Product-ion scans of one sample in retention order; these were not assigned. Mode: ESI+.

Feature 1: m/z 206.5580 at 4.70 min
105.0331	100
197.0130	27
77.0373	12
160.9931	10
204.0527	7
179.0039	7
161.9976	6
107.0409	5
133.0675	5

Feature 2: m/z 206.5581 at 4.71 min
105.0339	100
197.0134	35
95.0499	15
81.0335	12
77.0386	12
160.9898	12
132.9736	9
178.9998	8
204.0536	6
133.1033	5
91.0573	5
117.0031	5
93.0678	4
107.0309	4
152.9438	4
164.9825	4
182.9961	4
195.0466	4
198.0154	4

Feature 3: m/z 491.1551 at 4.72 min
334.0977	100
149.0604	15
105.0338	15
335.1005	8
160.9926	7
215.0230	5
197.0141	4
179.0024	4

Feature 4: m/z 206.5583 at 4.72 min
105.0335	100
160.9939	19
197.0157	18
77.0390	13
106.0359	10
178.9996	9
200.9871	8
95.0491	5
81.0346	5
201.0095	5
150.9857	4
165.0618	4
168.9986	4
124.9938	4

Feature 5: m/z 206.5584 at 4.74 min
105.0337	100
197.0137	19
160.9928	17
179.0033	12
106.0372	11
162.0056	4

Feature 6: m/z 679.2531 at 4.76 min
365.1366	100
337.1055	36
366.1393	16
619.2253	16
338.1096	10
197.0146	5
149.0603	5
105.0330	5
469.0393	5
205.0224	4
677.1849	4
179.0022	4

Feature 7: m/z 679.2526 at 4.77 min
365.1369	100
337.1077	53
366.1447	37
619.2197	14
338.1061	13
149.0605	11
267.0483	6
635.2101	6
389.0887	5
106.0384	4

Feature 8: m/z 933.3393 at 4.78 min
619.2216	100
469.0524	43
620.2293	33
179.0053	24
160.9897	24
451.0297	24
197.0142	21
149.0599	16
621.2192	16
637.2379	16
215.0191	13
371.0897	12
471.0551	12
187.0079	11
470.0547	10
369.1962	8
337.1039	7
639.2686	6
454.0420	6
301.1385	6
329.0102	6
345.0697	6
347.0156	6
425.9909	6
567.2436	6
370.0659	5
687.2960	5
762.2491	5
137.0998	5
188.0076	5
206.0229	5
257.0838	5
469.9827	5
203.0851	5
224.0348	5
279.0930	5

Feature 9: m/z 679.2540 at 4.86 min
365.1371	100
337.1078	76
366.1376	22
338.1116	8
263.2424	8
184.0746	6
677.3757	6
243.1056	5
677.4208	5
389.1009	5
365.2460	4
568.4405	4
340.9649	4
415.2523	4
97.1006	4
462.1684	4

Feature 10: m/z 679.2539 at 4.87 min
365.1356	100
337.1066	74
366.1402	18
338.1092	12
677.4440	7
224.1075	6
369.2439	6
437.2515	6
369.1407	5
677.3640	4
179.0174	4
97.0627	4
367.1377	4
123.0431	4
369.0515	4

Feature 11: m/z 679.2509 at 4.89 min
365.1384	100
337.1099	48
366.1411	23
677.3633	19
338.1066	15
357.3011	8
227.1299	8
95.0867	7
435.2293	7
339.2919	6
367.1419	6
365.2162	6
145.1063	6
293.2102	6
183.1182	5
265.2523	5
160.9911	5
164.0838	5
359.1957	5
387.2452	5
133.0843	4
213.1675	4
276.1991	4
414.0332	4
96.0872	4

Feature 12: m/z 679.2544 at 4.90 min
365.1360	100
337.1077	88
366.1521	23
407.0576	10
265.2578	9
367.1398	9
149.0565	8
189.1113	8
139.0058	7
313.1711	7
184.0705	7
677.3856	7
366.1172	7
125.0950	7
339.2871	6
142.9410	6
561.0699	6
362.1341	6
641.7568	6
182.1183	6
266.2648	6
376.2665	6
432.6908	6
422.9509	5
515.6078	5
275.2012	5
447.1782	5
582.3076	5
86.0957	5
133.0613	5
297.1102	5
80.0594	5
263.0638	5
364.8392	5
452.2518	5
552.0841	5

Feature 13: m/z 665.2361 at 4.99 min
351.1229	100
337.1061	54
352.1256	19
338.1114	15

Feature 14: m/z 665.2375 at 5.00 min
351.1227	100
337.1068	68
352.1241	29
338.1071	13

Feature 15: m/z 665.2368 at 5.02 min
351.1229	100
337.1069	79
352.1258	21
338.1099	20
133.0860	5
89.0587	5

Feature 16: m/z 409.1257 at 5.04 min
409.1263	100
149.0614	13
117.9999	11
405.2813	10
352.2791	9
277.2270	9
209.0869	8
161.1272	8
109.1013	7
147.0825	7
372.2702	7
391.2916	7
309.0608	7
344.2621	7
407.2954	7
141.0886	7
198.0537	6
389.2570	6
143.0349	6
171.0113	6
182.9910	6
209.1538	6
339.1286	6
95.0683	6
105.0341	6
127.1097	6
168.0205	6
249.1440	6
279.1488	6
407.0516	6
134.1000	6
165.0585	6
216.9813	6
243.0778	5
177.1295	5
123.0785	5

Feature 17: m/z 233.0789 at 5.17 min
233.0812	100
93.0709	18
160.9904	14
161.9731	13
197.0186	12
200.0806	10
83.0842	10
171.0125	10
134.9650	8
195.0689	8
218.0803	5

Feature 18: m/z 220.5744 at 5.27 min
105.0338	100
215.0221	37
179.0033	30
197.0145	25
160.9895	18
77.0414	17
184.9919	11
163.0489	10
209.0639	10
108.9706	10
190.9931	10
147.1185	9
82.9572	9
198.0204	9
209.0237	9
209.0848	8
215.0630	8
81.0358	7
195.9527	7
164.9640	6
164.9964	6
117.0022	6
152.9871	6
212.9884	6
177.0105	5
179.1217	5
149.9937	4

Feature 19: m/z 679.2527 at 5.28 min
337.1069	100
365.1371	60
338.1110	20
366.1433	18

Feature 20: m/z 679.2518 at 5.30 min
337.1078	100
365.1398	58
338.1073	21
366.1407	13
339.1172	4

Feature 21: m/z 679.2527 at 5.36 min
365.1368	100
337.1060	53
366.1409	20
338.1110	8
676.9092	5

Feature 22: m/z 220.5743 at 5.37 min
105.0341	100
215.0244	29
197.0153	23
179.0034	20
95.0487	14
160.9955	10
218.0708	9
106.0383	7
117.0035	7
163.0739	5
162.9704	4
132.9755	4
104.9929	4

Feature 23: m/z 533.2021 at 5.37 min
362.1290	100
105.0338	36
163.0763	29
301.1099	16
503.1378	11
363.1309	10
160.9919	7
179.0030	7
197.0137	6
215.0238	6
399.1123	5
164.0805	4
504.1430	4

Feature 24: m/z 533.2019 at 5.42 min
362.1289	100
105.0337	43
163.0765	29
301.1107	21
503.1394	15
363.1329	11
179.0028	8
197.0129	7
160.9918	7
521.1493	5
215.0233	5
399.1137	5

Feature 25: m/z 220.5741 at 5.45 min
105.0338	100
197.0129	29
215.0236	25
163.0763	15
179.0009	12
209.0727	10
160.9918	9
77.0381	9
95.0483	6
81.0349	5
118.0051	4

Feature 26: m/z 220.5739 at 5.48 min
105.0344	100
163.0769	36
215.0237	34
179.0006	27
106.0365	26
160.9927	16
197.0134	14
77.0400	13
212.9814	8
161.9973	8
95.0495	7
81.0352	7
198.0154	6
119.9851	5
147.0313	4
209.0201	4
99.0821	4

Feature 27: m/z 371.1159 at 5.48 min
105.0338	100
163.0766	53
77.0382	6
164.0810	6
106.0378	6

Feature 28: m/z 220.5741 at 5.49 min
105.0338	100
215.0249	19
163.0770	16
179.0030	16
160.9942	11
106.0386	10
209.0699	9
117.0000	6
197.0146	4

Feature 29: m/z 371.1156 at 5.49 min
105.0342	100
163.0766	81
106.0374	10
77.0374	10
164.0798	6
311.0595	6
341.0491	4

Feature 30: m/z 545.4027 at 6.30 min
545.4044	100
487.3615	1
133.0844	1
436.2925	1
488.3529	1
275.1630	1
120.0878	1
227.1362	1
453.3421	1
543.3320	1
512.2802	1
232.1359	1
109.0931	1
117.0781	1
503.3333	1
207.0228	1
394.1444	1
529.3785	1
85.0426	1
147.0884	1
230.8675	1
373.1423	1
85.1002	1
321.0533	1
511.8588	1
195.0116	1
205.1274	1
289.1641	1
515.2256	1
155.0662	1
327.9556	1
431.2586	1
99.0475	1
99.1144	1
177.1107	1
217.0056	1

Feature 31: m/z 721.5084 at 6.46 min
721.5068	100
153.0948	4
285.0732	3
422.8860	3
233.0759	3
422.9958	3
699.0419	3
147.0782	3
323.1522	3
177.1161	3
171.1088	3
719.4349	3
294.8893	2
677.3495	2
242.2100	2
367.1349	2
631.3832	2
681.4360	2
178.1127	2
425.7524	2
91.0529	2
160.1206	2
174.9462	2
202.9967	2
719.4943	2
86.0945	2
437.2458	2
506.7125	2
155.1017	2
156.9292	2
234.1313	2
720.0038	2
347.2231	2
351.0636	2
423.7456	2
137.1307	2

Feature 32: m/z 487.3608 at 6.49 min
487.3650	100
485.1144	14
485.3542	4
297.0964	3
429.0669	3
112.8770	3
217.1009	3
123.0484	3
346.2703	3
125.0009	3
209.0008	2
157.0616	2
305.1738	2
285.1891	2
202.1676	2
317.2057	2
287.0938	2
339.2055	2
196.1310	2
309.8516	2
370.9874	2
133.1057	2
145.1040	2
169.1031	2
425.1716	2
485.2637	2
133.0846	2
153.0902	2
243.2172	2
81.0692	2
175.1150	2
283.2042	2
353.2964	2
361.2640	2
409.1583	2
105.0696	2

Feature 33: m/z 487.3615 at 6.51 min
487.3633	100
485.1142	41
93.0702	8
123.0812	7
485.3565	6
174.9736	6
163.0779	5
365.2059	5
133.0927	5
171.0106	5
229.0660	5
407.0485	5
135.1161	4
193.1164	4
469.3303	4
185.0515	4
419.0930	4
129.0753	4
259.1839	4
188.0108	4
211.0832	4
121.0983	3
181.1219	3
339.2092	3
453.3097	3
462.2030	3
247.1377	3
313.2191	3
159.1225	3
361.2342	3
456.3227	3
467.3584	3
153.1270	3
484.3377	3
187.1485	3
191.1043	3

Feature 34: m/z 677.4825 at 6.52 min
677.4828	100
365.1389	17
107.0866	7
337.1040	6
366.1529	4
124.0895	3
437.6637	3
417.3288	2
311.1119	2
326.7789	2
367.1517	2
217.9431	2
155.1008	2
443.1976	2
200.8747	2
311.2148	2
165.1183	2
273.9803	2
435.1147	2
195.8440	2
266.1513	2
267.1613	2
461.2327	2
495.3553	2
171.1403	2
245.1937	2
290.1780	2
614.4162	2
146.9618	2
187.1069	2
336.2375	2
363.2102	2
164.0818	2
180.1130	2
217.9047	2
243.1122	2

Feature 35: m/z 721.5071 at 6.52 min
721.5099	100
717.4153	11
719.4861	9
302.1315	9
652.3430	8
270.0212	7
139.0369	6
279.1471	6
226.8382	6
309.1934	6
83.0866	6
140.0543	5
158.0634	5
570.3783	5
381.1590	5
97.0655	5
475.2990	5
122.0694	5
139.0067	5
221.0821	5
291.0882	5
487.3556	5
576.3153	5
141.0712	5
179.0688	5
244.1281	5
308.2955	5
401.3179	5
529.3480	5
629.4520	5
107.0852	5
131.0716	5
597.2662	5
254.0642	4
275.1688	4
304.2782	4

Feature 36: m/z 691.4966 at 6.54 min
691.4943	100
89.0623	5
138.0709	4
139.1114	4
229.0828	4
240.1511	4
408.1182	4
677.4719	4
147.1172	4
299.1971	4
664.8873	4
153.9953	4
206.0349	4
331.2138	4
333.1573	4
335.1598	4
688.5211	4
184.1145	3
233.1868	3
77.0423	3
167.0731	3
206.9738	3
291.1030	3
217.1254	3
633.4604	3
125.0994	3
179.1207	3
325.2635	3
689.5028	3
368.3251	3
606.2828	3
654.3624	3
200.9891	3
233.0326	3
307.1608	3
653.4701	3

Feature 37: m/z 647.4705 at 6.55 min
647.4683	100
337.1087	51
338.1024	5
167.1044	5
365.1506	5
117.0685	4
109.1043	4
555.3038	4
317.2006	4
190.1330	4
135.1151	4
358.7428	4
235.0318	4
603.6873	4
257.0642	4
369.1181	3
101.0984	3
355.2141	3
449.3185	3
226.8129	3
257.2289	3
504.0400	3
233.0742	3
267.1314	3
295.0515	3
569.4034	3
571.1244	3
269.1507	3
343.2227	3
446.3029	3
472.6596	3
163.1090	3
197.0264	3
232.0196	3
403.7650	3
529.2988	3

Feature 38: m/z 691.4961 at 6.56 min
691.4989	100
689.4308	8
165.0963	6
107.0512	5
434.2937	5
123.1172	5
267.1748	5
350.1375	5
93.0733	5
155.0952	4
221.0487	4
549.3367	4
689.9128	4
365.2422	4
184.9619	4
452.2827	4
154.0864	4
289.1795	4
131.0804	3
191.9452	3
261.1171	3
332.9723	3
451.2659	3
480.5670	3
125.0975	3
149.0602	3
193.1242	3
205.1251	3
275.1023	3
285.0694	3
398.9109	3
411.1839	3
110.1011	3
145.0076	3
157.1060	3
366.1389	3

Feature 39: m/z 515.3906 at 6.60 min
515.3929	100
513.3618	13
397.2651	8
403.7649	5
399.2873	4
155.1085	3
339.7147	3
101.0593	3
256.2100	3
182.0538	3
123.0805	3
240.1038	3
116.9977	3
192.0772	3
161.0974	3
251.0699	3
341.3012	3
373.2421	3
512.3383	3
512.5139	3
121.0635	3
135.1157	3
361.1965	3
199.9219	2
254.0350	2
309.1665	2
389.3239	2
265.8986	2
347.2415	2
512.2188	2
214.0668	2
251.1235	2
371.2280	2
139.0058	2
168.8412	2
292.9875	2

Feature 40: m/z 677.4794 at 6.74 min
677.4822	100
365.1342	32
337.1061	13
307.2601	5
675.4524	5
254.9400	4
338.1023	4
366.1447	4
370.1195	4
333.2620	4
517.3310	4
612.0178	3
438.3065	3
177.1142	3
255.0539	3
360.3026	3
299.8905	3
155.1040	3
591.3685	3
197.0868	3
117.0838	3
339.2072	3
391.1908	3
419.1626	3
658.3792	3
94.0715	3
167.0511	3
184.9505	2
659.4504	2
278.7979	2
304.8219	2
399.2884	2
451.3448	2
532.7289	2
185.0125	2
256.8382	2

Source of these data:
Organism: Homo sapiens
MS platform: maXis
Material: stool
Clinical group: rotavirus vaccine non-responder
Extract: ethanol extraction
Recent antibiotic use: <1 month
Data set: CMI - UVA Fecal Metabolomics 10.11.2018
Keywords: CMI, GNPS, Fecal, Metabolomics
MassIVE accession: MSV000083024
